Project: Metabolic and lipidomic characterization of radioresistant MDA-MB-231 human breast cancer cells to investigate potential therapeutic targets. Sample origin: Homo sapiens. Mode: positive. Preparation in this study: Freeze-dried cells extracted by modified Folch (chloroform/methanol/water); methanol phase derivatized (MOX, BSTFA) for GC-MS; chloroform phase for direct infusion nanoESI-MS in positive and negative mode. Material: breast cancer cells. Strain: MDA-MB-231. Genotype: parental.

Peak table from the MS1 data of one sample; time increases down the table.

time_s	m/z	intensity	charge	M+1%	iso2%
6	532.1	2.8e4	-	-	-
6	746.3	2.6e4	-	-	-
6	706.8	1.8e4	-	-	-
6	782.5	2.8e4	1	79	-
6	797.5	2.1e4	1	80	-
6	894.1	1.9e4	-	-	-
6	776.3	1.9e4	1	68	-
6	823.7	1.9e4	-	-	-
6	626.5	1.8e4	-	-	-
6	734.7	3.0e4	-	-	-
6	577.6	2.3e4	-	-	-
6	585.1	2.2e4	-	-	-
6	821.1	2.1e4	-	-	-
6	834.1	1.9e4	-	-	-
6	1034.2	1.7e4	-	-	-
6	810.6	2.1e4	-	-	-
6	798.0	1.9e4	-	-	-
6	611.5	1.6e4	-	-	-
6	594.8	3.0e4	-	-	-
6	562.7	2.5e4	-	-	-
6	782.2	1.6e4	-	-	-
6	577.5	1.7e4	-	-	-
6	610.0	2.4e4	-	-	-
7	684.0	2.5e4	-	-	-
7	609.7	2.0e4	-	-	-
7	1036.0	2.0e4	-	-	-
7	1169.3	1.9e4	-	-	-
7	532.1	2.9e4	-	-	-
7	1040.2	1.6e4	-	-	-
7	599.0	1.6e4	-	-	-
7	706.5	2.7e4	-	-	-
7	798.2	1.8e4	-	-	-
7	792.3	1.6e4	-	-	-
7	719.5	2.1e4	-	-	-
7	945.3	1.7e4	-	-	-
7	720.5	3.3e4	-	-	-
7	609.4	2.6e4	-	-	-
7	592.8	2.2e4	-	-	-
7	768.5	2.2e4	-	-	-
7	1040.4	2.1e4	-	-	-
7	784.2	2.0e4	-	-	-
7	986.1	1.7e4	1	78	-
7	609.1	2.5e4	-	-	-
7	718.5	2.5e4	-	-	-
7	795.5	2.4e4	-	-	-
7	551.1	2.1e4	-	-	-
7	810.6	1.9e4	-	-	-
7	1072.7	1.7e4	-	-	-
7	1007.3	1.6e4	-	-	-
7	818.1	3.2e4	-	-	-
7	591.1	2.4e4	-	-	-
7	704.6	2.2e4	1	63	-
7	578.0	2.2e4	-	-	-
7	625.2	2.1e4	-	-	-
7	730.5	1.6e4	-	-	-
8	785.7	2.7e4	-	-	-
8	1037.4	2.4e4	-	-	-
8	806.2	2.0e4	-	-	-
8	504.5	1.8e4	-	-	-
8	895.9	3.4e4	-	-	-
8	817.7	2.6e4	-	-	-
8	578.3	2.5e4	-	-	-
8	1168.4	2.1e4	-	-	-
8	744.5	1.7e4	-	-	-
8	766.4	1.6e4	-	-	-
8	748.4	2.3e4	-	-	-
8	1014.1	2.0e4	-	-	-
8	611.4	1.8e4	-	-	-
8	833.9	1.7e4	-	-	-
8	641.2	1.7e4	-	-	-
8	780.6	1.6e4	-	-	-
8	1034.1	1.6e4	-	-	-
8	747.6	1.9e4	-	-	-
8	533.3	1.7e4	-	-	-
8	799.7	2.2e4	-	-	-
8	770.4	1.7e4	-	-	-
8	784.6	3.5e4	-	-	-
8	985.2	2.5e4	-	-	-
8	811.6	2.2e4	-	-	-
8	1041.1	1.9e4	-	-	-
8	1034.6	1.9e4	-	-	-
8	676.0	1.9e4	-	-	-
8	592.3	1.8e4	-	-	-
8	720.6	3.1e4	-	-	-
8	687.1	2.0e4	-	-	-
8	1008.3	1.9e4	-	-	-
8	537.4	1.8e4	-	-	-
8	809.2	1.7e4	-	-	-
8	842.8	1.7e4	-	-	-
9	816.9	3.2e4	-	-	-
9	822.3	1.9e4	-	-	-
9	744.5	1.8e4	-	-	-
9	812.5	1.8e4	-	-	-
9	756.5	1.8e4	-	-	-
9	1072.0	1.7e4	-	-	-
9	532.5	1.8e4	-	-	-
9	748.2	1.7e4	-	-	-
9	772.5	1.7e4	-	-	-
9	595.2	2.7e4	-	-	-
9	608.5	2.4e4	-	-	-
